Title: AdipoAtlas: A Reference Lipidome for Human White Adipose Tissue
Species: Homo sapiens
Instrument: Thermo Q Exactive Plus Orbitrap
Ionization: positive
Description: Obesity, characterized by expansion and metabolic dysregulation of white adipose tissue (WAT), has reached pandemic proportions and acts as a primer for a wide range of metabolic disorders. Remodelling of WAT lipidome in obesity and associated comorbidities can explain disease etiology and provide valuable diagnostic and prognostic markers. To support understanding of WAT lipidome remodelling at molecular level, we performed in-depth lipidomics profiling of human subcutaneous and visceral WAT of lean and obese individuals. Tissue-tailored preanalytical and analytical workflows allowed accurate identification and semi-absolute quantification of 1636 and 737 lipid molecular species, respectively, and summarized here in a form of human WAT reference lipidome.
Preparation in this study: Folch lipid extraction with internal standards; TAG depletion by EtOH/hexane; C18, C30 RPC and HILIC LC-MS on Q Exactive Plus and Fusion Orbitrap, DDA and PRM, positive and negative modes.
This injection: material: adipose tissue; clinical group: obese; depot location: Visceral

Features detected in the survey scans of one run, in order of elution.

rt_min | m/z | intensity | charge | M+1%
2.93 | 231.021 | 7.4e5 | - | -
2.93 | 267.042 | 3.3e5 | - | -
2.94 | 249.031 | 7.8e5 | - | -
2.96 | 221.170 | 6.3e5 | - | -
2.96 | 192.113 | 5.3e5 | - | -
2.96 | 298.238 | 2.7e5 | - | -
2.96 | 408.296 | 2.2e5 | - | -
2.97 | 213.116 | 2.1e5 | - | -
2.98 | 656.410 | 5.7e5 | 1 | 30
2.98 | 480.354 | 3.2e5 | - | -
2.98 | 485.309 | 2.2e5 | - | -
2.99 | 312.254 | 3.3e5 | 1 | 22
2.99 | 183.102 | 2.3e5 | - | -
3.00 | 656.911 | 4.5e5 | - | -
3.00 | 188.093 | 3.5e5 | - | -
3.01 | 214.085 | 3.5e5 | - | -
3.03 | 214.095 | 3.4e5 | - | -
3.03 | 244.227 | 3.2e5 | - | -
3.03 | 152.107 | 2.0e5 | - | -
3.03 | 443.618 | 2.0e5 | - | -
3.06 | 290.269 | 6.1e5 | 1 | 18
3.07 | 318.279 | 4.6e5 | 1 | 29
3.07 | 214.085 | 3.9e5 | - | -
3.08 | 284.222 | 4.5e5 | - | -
3.08 | 374.263 | 3.7e5 | - | -
3.09 | 186.113 | 3.9e5 | - | -
3.09 | 637.469 | 2.4e5 | 2 | 76
3.10 | 208.156 | 2.8e5 | - | -
3.12 | 170.027 | 2.4e5 | - | -
3.12 | 283.149 | 2.2e5 | - | -
3.15 | 242.175 | 7.8e5 | 3 | 38
3.15 | 199.006 | 2.0e5 | - | -
3.16 | 362.759 | 7.7e5 | 2 | 35
3.17 | 346.707 | 6.0e5 | 2 | 29
3.19 | 214.085 | 3.8e5 | - | -
3.19 | 355.220 | 1.6e6 | 2 | 35
3.19 | 214.095 | 3.2e5 | - | -
3.19 | 693.410 | 2.5e5 | 1 | 39
3.21 | 161.082 | 5.6e5 | - | -
3.21 | 175.098 | 4.0e5 | - | -
3.21 | 164.118 | 2.0e5 | - | -
3.22 | 163.098 | 2.5e6 | 1 | 7
3.22 | 165.114 | 2.2e6 | - | -
3.22 | 178.109 | 1.5e6 | 1 | 7
3.22 | 192.125 | 1.5e6 | - | -
3.22 | 190.109 | 1.1e6 | 1 | 11
3.22 | 167.129 | 1.1e6 | - | -
3.22 | 176.093 | 9.9e5 | - | -
3.22 | 194.140 | 8.3e5 | - | -
3.22 | 180.125 | 8.0e5 | - | -
3.22 | 204.125 | 7.2e5 | - | -
3.22 | 177.114 | 6.9e5 | - | -
3.22 | 179.129 | 6.7e5 | - | -
3.22 | 155.129 | 6.3e5 | - | -
3.22 | 167.093 | 6.1e5 | - | -
3.22 | 165.077 | 5.7e5 | - | -
3.22 | 206.140 | 5.6e5 | - | -
3.22 | 179.093 | 5.4e5 | - | -
3.22 | 202.109 | 5.1e5 | - | -
3.22 | 152.118 | 5.1e5 | - | -
3.22 | 231.136 | 4.8e5 | - | -
3.22 | 217.120 | 4.8e5 | - | -
3.22 | 219.136 | 4.6e5 | - | -
3.22 | 233.151 | 4.1e5 | - | -
3.22 | 164.093 | 4.0e5 | - | -
3.22 | 169.109 | 3.7e5 | - | -
3.22 | 169.145 | 3.6e5 | - | -
3.22 | 181.109 | 3.6e5 | - | -
3.22 | 214.086 | 3.5e5 | - | -
3.22 | 229.120 | 3.4e5 | - | -
3.22 | 158.093 | 3.4e5 | - | -
3.22 | 208.156 | 3.3e5 | - | -
3.22 | 181.145 | 3.2e5 | - | -
3.22 | 206.104 | 3.2e5 | - | -
3.22 | 183.124 | 3.2e5 | - | -
3.22 | 150.103 | 2.9e5 | - | -
3.22 | 218.140 | 2.8e5 | - | -
3.22 | 191.129 | 2.7e5 | - | -
3.22 | 221.151 | 2.7e5 | - | -
3.22 | 189.114 | 2.6e5 | - | -
3.22 | 166.109 | 2.6e5 | - | -
3.22 | 245.151 | 2.5e5 | - | -
3.22 | 205.120 | 2.4e5 | - | -
3.22 | 166.098 | 2.4e5 | - | -
3.22 | 216.125 | 2.3e5 | - | -
3.22 | 193.145 | 2.3e5 | - | -
3.22 | 156.113 | 2.3e5 | - | -
3.22 | 247.167 | 2.0e5 | - | -
3.22 | 220.156 | 2.0e5 | - | -
3.22 | 220.120 | 2.0e5 | - | -
3.23 | 692.407 | 7.2e5 | - | -
3.24 | 188.092 | 9.5e5 | - | -
3.25 | 199.006 | 2.1e5 | - | -
3.26 | 337.701 | 2.8e5 | 2 | 36
3.26 | 336.226 | 2.4e5 | - | -
3.27 | 608.386 | 2.4e6 | 1 | 28
3.27 | 652.412 | 2.1e6 | - | -
3.27 | 326.710 | 1.4e6 | 2 | 33
3.27 | 736.433 | 1.2e6 | 1 | 36
3.27 | 405.196 | 7.3e5 | 1 | 16
3.27 | 369.222 | 5.6e5 | 2 | 25
3.27 | 379.711 | 4.6e5 | 2 | 36
3.27 | 741.388 | 2.2e5 | - | -
3.28 | 214.095 | 2.9e5 | - | -
3.30 | 323.182 | 1.2e6 | - | -
3.30 | 653.415 | 6.6e5 | - | -
3.30 | 441.333 | 6.2e5 | 1 | 25
3.30 | 262.238 | 2.7e5 | - | -
3.31 | 318.196 | 2.7e5 | - | -
3.32 | 378.236 | 5.3e5 | - | -
3.32 | 280.176 | 2.3e5 | - | -
3.32 | 384.217 | 2.0e5 | - | -
3.33 | 550.629 | 1.5e6 | 1 | 41
3.34 | 199.039 | 2.6e6 | - | -
3.34 | 204.125 | 4.7e5 | - | -
3.35 | 302.196 | 2.7e6 | 1 | 17
3.35 | 368.720 | 1.2e6 | - | -
3.36 | 400.358 | 7.8e5 | 1 | 31
3.37 | 522.598 | 1.7e6 | 1 | 39
3.37 | 228.232 | 4.3e5 | - | -
3.38 | 383.214 | 1.1e6 | - | -
3.38 | 244.264 | 7.2e5 | 1 | 18
3.38 | 244.227 | 3.0e5 | - | -
3.38 | 290.248 | 2.2e5 | - | -
3.38 | 198.997 | 2.0e5 | - | -
3.40 | 494.566 | 1.1e6 | 1 | 36
3.40 | 214.095 | 3.1e5 | - | -
3.40 | 155.047 | 2.1e5 | - | -
3.42 | 343.332 | 3.2e5 | 1 | 25
3.43 | 462.343 | 2.9e5 | 1 | 29
3.46 | 214.084 | 4.4e5 | - | -
3.46 | 421.260 | 2.4e5 | - | -
3.46 | 240.150 | 2.0e5 | - | -
3.50 | 165.114 | 1.6e6 | - | -
3.50 | 167.129 | 1.0e6 | 1 | 10
3.50 | 175.098 | 3.9e5 | - | -
3.50 | 188.093 | 2.9e5 | - | -
3.50 | 182.093 | 2.1e5 | - | -
3.50 | 247.167 | 1.9e5 | - | -
3.50 | 368.425 | 6.1e5 | 1 | 28
3.50 | 198.997 | 2.4e5 | - | -
3.51 | 206.175 | 2.6e6 | 1 | 12
3.51 | 242.284 | 1.2e6 | - | -
3.51 | 480.354 | 2.6e5 | - | -
3.54 | 184.170 | 5.6e5 | 1 | 16
3.54 | 243.288 | 2.3e5 | - | -
3.56 | 158.154 | 1.3e6 | - | -
3.56 | 210.059 | 9.3e5 | - | -
3.56 | 201.976 | 3.3e5 | - | -
3.56 | 659.446 | 2.0e5 | - | -
3.57 | 256.191 | 2.3e5 | - | -
3.61 | 163.969 | 3.3e5 | - | -
3.62 | 268.191 | 1.3e6 | 1 | 20
3.62 | 202.014 | 2.8e5 | - | -
3.63 | 234.207 | 4.7e5 | - | -
3.63 | 183.062 | 2.2e6 | - | -
3.63 | 190.109 | 7.3e5 | - | -
3.63 | 179.129 | 5.9e5 | - | -
3.63 | 180.125 | 5.7e5 | - | -
3.63 | 204.125 | 5.1e5 | - | -
3.63 | 457.278 | 4.1e5 | 1 | 26
3.63 | 206.140 | 3.8e5 | - | -
3.64 | 284.295 | 5.8e5 | 1 | 20
3.64 | 171.131 | 5.2e5 | 2 | 20
3.64 | 678.423 | 3.2e5 | 2 | 83
3.64 | 174.957 | 2.9e5 | - | -
3.64 | 198.998 | 2.2e5 | - | -
3.64 | 245.079 | 2.0e5 | - | -
3.65 | 452.322 | 8.4e5 | 1 | 23
3.66 | 153.114 | 1.9e6 | - | -
3.66 | 163.098 | 1.2e6 | 1 | 11
3.66 | 214.253 | 1.1e6 | 1 | 16
3.66 | 167.129 | 6.6e5 | - | -
3.66 | 177.114 | 4.9e5 | - | -
3.66 | 214.085 | 4.5e5 | - | -
3.66 | 202.109 | 3.9e5 | - | -
3.66 | 175.098 | 3.8e5 | - | -
3.66 | 188.093 | 3.4e5 | - | -
3.66 | 165.077 | 3.4e5 | - | -
3.66 | 179.093 | 3.3e5 | - | -
3.66 | 161.082 | 3.3e5 | - | -
3.67 | 218.140 | 2.0e5 | - | -
3.68 | 656.409 | 2.4e5 | - | -
3.69 | 517.412 | 2.3e6 | 1 | 33
3.69 | 299.245 | 1.1e6 | 1 | 20
3.69 | 206.141 | 3.0e5 | - | -
3.70 | 458.293 | 2.5e5 | - | -
3.70 | 205.086 | 2.1e5 | - | -
3.72 | 176.023 | 1.4e6 | - | -
3.74 | 219.175 | 1.5e6 | 1 | 19
3.74 | 653.415 | 5.8e5 | - | -
3.74 | 657.367 | 2.0e5 | - | -
3.75 | 214.095 | 3.4e5 | - | -
3.76 | 281.202 | 4.9e5 | - | -
3.76 | 199.006 | 2.6e5 | - | -
3.76 | 318.196 | 2.5e5 | - | -
3.76 | 445.391 | 8.0e5 | 1 | 20
3.76 | 663.558 | 5.8e5 | 1 | 45
3.76 | 332.283 | 5.1e5 | 2 | 55
3.76 | 200.043 | 3.5e5 | - | -
3.76 | 184.003 | 3.4e5 | - | -
3.76 | 206.992 | 2.1e5 | - | -
3.77 | 645.430 | 4.9e5 | 2 | 78
3.77 | 214.085 | 4.5e5 | - | -
3.77 | 203.070 | 2.2e5 | - | -
3.77 | 605.415 | 2.2e5 | - | -
3.79 | 228.233 | 1.4e6 | 1 | 17
3.79 | 206.140 | 2.8e5 | - | -
3.79 | 201.002 | 2.3e5 | - | -
3.79 | 208.156 | 2.1e5 | - | -
3.80 | 151.098 | 1.2e6 | - | -
3.80 | 165.114 | 9.2e5 | - | -
3.80 | 167.129 | 5.8e5 | - | -
3.80 | 192.125 | 5.6e5 | - | -
3.80 | 190.109 | 4.8e5 | - | -
3.80 | 167.093 | 2.8e5 | - | -
3.81 | 178.109 | 5.8e5 | - | -
3.81 | 204.125 | 2.9e5 | - | -
3.82 | 162.969 | 1.1e6 | - | -
3.82 | 297.942 | 2.2e5 | - | -
3.83 | 163.098 | 1.4e6 | - | -
3.85 | 202.994 | 2.1e6 | - | -
3.85 | 631.414 | 1.4e6 | 2 | 68
3.85 | 667.443 | 4.8e5 | 2 | 69
3.85 | 282.207 | 4.7e5 | - | -
3.85 | 315.964 | 4.6e5 | - | -
3.85 | 297.991 | 3.1e5 | - | -
3.85 | 605.080 | 2.1e5 | - | -
3.86 | 298.347 | 1.4e6 | 1 | 19
3.86 | 388.394 | 4.6e5 | 1 | 32
3.86 | 205.086 | 2.1e5 | - | -
3.86 | 666.391 | 2.0e5 | - | -
3.88 | 205.039 | 2.5e5 | - | -
3.89 | 176.023 | 1.8e6 | - | -
3.89 | 201.072 | 1.4e6 | 1 | 8
3.89 | 449.222 | 4.6e5 | - | -
3.89 | 214.085 | 3.3e5 | - | -
3.90 | 390.733 | 6.3e5 | - | -
3.90 | 478.322 | 5.5e5 | 1 | 41
3.90 | 180.978 | 3.7e5 | - | -
3.90 | 214.096 | 3.6e5 | - | -
3.90 | 201.002 | 2.5e5 | - | -
3.90 | 356.389 | 2.5e5 | - | -
3.91 | 360.363 | 1.3e6 | 1 | 26
3.92 | 475.326 | 3.0e5 | - | -
3.93 | 306.291 | 2.6e6 | 1 | 18
3.93 | 221.170 | 2.2e6 | 2 | 29
3.93 | 244.264 | 2.6e5 | - | -
3.94 | 681.459 | 3.1e5 | 2 | 68
3.94 | 806.607 | 2.9e5 | 1 | 52
3.94 | 726.545 | 2.2e5 | - | -
3.95 | 163.098 | 7.1e5 | - | -
3.95 | 349.224 | 4.3e5 | - | -
3.95 | 453.344 | 1.8e6 | 1 | 26
3.95 | 270.316 | 6.4e5 | 1 | 14
3.95 | 441.333 | 3.3e5 | - | -
3.95 | 804.591 | 2.7e5 | 1 | 56
3.95 | 310.322 | 2.2e5 | - | -
3.96 | 367.208 | 1.3e6 | - | -
3.96 | 394.749 | 4.8e5 | - | -
3.97 | 177.981 | 2.1e6 | - | -
3.97 | 190.144 | 3.7e5 | - | -
3.98 | 198.997 | 2.0e5 | - | -
3.99 | 770.525 | 6.0e5 | 2 | 73
3.99 | 766.575 | 5.0e5 | - | -
3.99 | 327.239 | 2.6e5 | - | -
3.99 | 710.417 | 2.5e5 | - | -
3.99 | 798.541 | 2.4e5 | 1 | 57
4.00 | 779.578 | 2.4e6 | - | -
4.00 | 780.591 | 2.1e6 | - | -
4.00 | 230.248 | 1.3e6 | 1 | 12
4.00 | 427.240 | 1.2e6 | 1 | 20
4.00 | 772.525 | 1.1e6 | - | -
4.00 | 790.505 | 5.8e5 | - | -
4.00 | 762.544 | 5.1e5 | 1 | 64
4.00 | 284.306 | 4.7e5 | 1 | 22
4.00 | 788.489 | 4.6e5 | 1 | 50
4.00 | 395.251 | 2.4e5 | - | -
4.00 | 368.211 | 2.1e5 | - | -
4.01 | 201.997 | 6.7e5 | - | -
4.01 | 395.757 | 4.9e5 | 2 | 49
4.01 | 769.517 | 3.1e5 | 2 | 106
4.01 | 242.284 | 2.3e5 | - | -
4.02 | 755.567 | 8.2e5 | 1 | 17
4.02 | 773.529 | 5.9e5 | - | -
4.02 | 530.288 | 3.2e5 | - | -
4.02 | 791.508 | 2.7e5 | - | -
4.03 | 781.594 | 1.2e6 | 1 | 24
4.03 | 756.509 | 4.3e5 | - | -
4.03 | 770.508 | 2.2e5 | - | -
4.03 | 760.526 | 2.2e5 | - | -
4.04 | 757.516 | 5.1e5 | - | -
4.04 | 755.501 | 2.4e5 | 2 | 48
4.05 | 177.981 | 2.2e6 | - | -
4.05 | 161.968 | 1.1e6 | - | -
4.05 | 727.536 | 9.1e5 | 1 | 11
4.05 | 214.095 | 3.5e5 | - | -
4.06 | 740.549 | 5.6e5 | - | -
4.06 | 340.358 | 2.3e5 | - | -
4.07 | 214.084 | 4.7e5 | - | -
4.07 | 502.293 | 2.4e5 | - | -
4.07 | 767.578 | 2.3e5 | - | -
4.08 | 381.741 | 4.7e5 | 2 | 49
4.08 | 736.528 | 4.6e5 | 1 | 47
4.08 | 165.114 | 4.4e5 | - | -
4.08 | 192.124 | 3.5e5 | - | -
4.08 | 178.109 | 3.1e5 | - | -
4.08 | 167.129 | 2.7e5 | - | -
4.08 | 226.253 | 2.5e5 | - | -
4.08 | 194.140 | 2.4e5 | - | -
4.08 | 659.482 | 2.2e5 | 2 | 71
4.08 | 739.547 | 2.4e6 | - | -
4.08 | 746.510 | 2.2e6 | 1 | 49
4.08 | 256.275 | 9.0e5 | 1 | 15
4.08 | 153.114 | 7.8e5 | - | -
4.08 | 151.098 | 7.2e5 | - | -
4.08 | 762.473 | 6.7e5 | 1 | 55
4.08 | 764.559 | 5.7e5 | 1 | 46
4.08 | 757.010 | 4.5e5 | - | -
4.08 | 710.512 | 3.0e5 | - | -
4.08 | 678.422 | 2.4e5 | - | -
4.08 | 744.494 | 2.2e5 | - | -
4.09 | 202.994 | 2.0e6 | 1 | 8
4.09 | 199.189 | 8.8e5 | 1 | 10
4.09 | 400.250 | 5.4e5 | - | -
4.09 | 758.018 | 4.4e5 | 2 | 68
4.09 | 524.380 | 3.6e5 | 1 | 38
4.09 | 743.501 | 3.1e5 | 2 | 119
4.09 | 484.282 | 2.4e5 | - | -
4.11 | 256.264 | 2.6e5 | - | -
4.11 | 788.521 | 2.4e5 | 1 | 49
4.11 | 294.207 | 2.0e5 | - | -
4.12 | 199.039 | 2.7e6 | - | -
4.13 | 199.999 | 2.6e6 | - | -
4.13 | 770.560 | 2.4e6 | 1 | 20
4.13 | 165.051 | 2.0e6 | - | -
4.13 | 792.554 | 1.6e6 | 1 | 62
4.13 | 755.579 | 1.6e6 | 1 | 13
4.13 | 794.570 | 1.4e6 | - | -
4.13 | 790.537 | 1.4e6 | 1 | 38
4.13 | 696.438 | 1.2e6 | - | -
4.13 | 153.114 | 9.5e5 | - | -
4.13 | 151.098 | 8.3e5 | - | -
4.13 | 163.098 | 4.5e5 | - | -
4.13 | 192.124 | 4.3e5 | - | -
4.13 | 766.015 | 2.7e5 | - | -
4.13 | 284.295 | 2.4e5 | - | -
4.13 | 711.516 | 2.2e5 | - | -
4.13 | 619.755 | 2.1e5 | - | -
4.14 | 780.459 | 9.1e5 | 1 | 38
4.14 | 360.269 | 4.4e5 | 1 | 36
4.14 | 176.989 | 3.4e5 | - | -
4.14 | 359.713 | 2.8e5 | 2 | 35
4.14 | 297.140 | 2.5e5 | - | -
4.14 | 472.968 | 2.0e5 | 3 | 95
4.14 | 778.522 | 2.0e5 | - | -
4.14 | 700.937 | 1.9e5 | - | -
4.14 | 401.724 | 3.7e5 | 2 | 36
4.14 | 391.235 | 2.4e5 | - | -
4.15 | 177.981 | 2.3e6 | - | -
4.16 | 368.425 | 2.0e6 | 1 | 31
4.16 | 202.217 | 3.7e5 | - | -
4.16 | 403.754 | 2.7e5 | - | -
4.16 | 779.529 | 2.1e5 | 2 | 81
4.17 | 764.523 | 2.2e6 | 1 | 42
4.17 | 796.586 | 1.1e6 | 1 | 46
4.17 | 272.258 | 1.0e6 | 1 | 20
4.17 | 795.573 | 8.6e5 | - | -
4.17 | 228.244 | 8.6e5 | 1 | 16
4.17 | 697.441 | 5.6e5 | 1 | 25
4.17 | 754.539 | 4.6e5 | 1 | 36
4.17 | 358.239 | 3.0e5 | - | -
4.17 | 700.435 | 2.9e5 | 1 | 36
4.17 | 806.501 | 2.4e5 | 1 | 32
4.17 | 176.093 | 2.2e5 | - | -
4.18 | 754.575 | 2.1e6 | - | -
4.19 | 346.253 | 2.1e6 | 1 | 26
4.19 | 496.348 | 1.1e6 | - | -
4.19 | 348.723 | 1.1e6 | - | -
4.19 | 316.212 | 7.5e5 | - | -
4.19 | 747.531 | 2.1e5 | - | -
4.19 | 692.407 | 2.0e5 | - | -
4.20 | 158.978 | 9.4e5 | - | -
4.20 | 326.378 | 2.4e5 | - | -
4.21 | 738.507 | 6.9e5 | 1 | 52
4.21 | 214.095 | 4.1e5 | - | -
4.21 | 178.109 | 2.9e5 | - | -
4.21 | 209.201 | 1.8e6 | 1 | 15
4.21 | 714.543 | 1.5e6 | 1 | 45
4.21 | 239.212 | 9.8e5 | 1 | 16
4.21 | 214.085 | 5.0e5 | - | -
4.21 | 756.592 | 4.2e5 | 1 | 56
4.21 | 762.504 | 2.6e5 | - | -
4.21 | 497.352 | 2.6e5 | - | -
4.21 | 501.304 | 2.4e5 | 1 | 37
4.23 | 355.220 | 3.9e5 | - | -
4.24 | 202.994 | 2.2e6 | - | -
4.24 | 161.968 | 1.2e6 | - | -
4.24 | 733.515 | 2.0e5 | 1 | 69
4.25 | 770.571 | 1.7e6 | 1 | 59
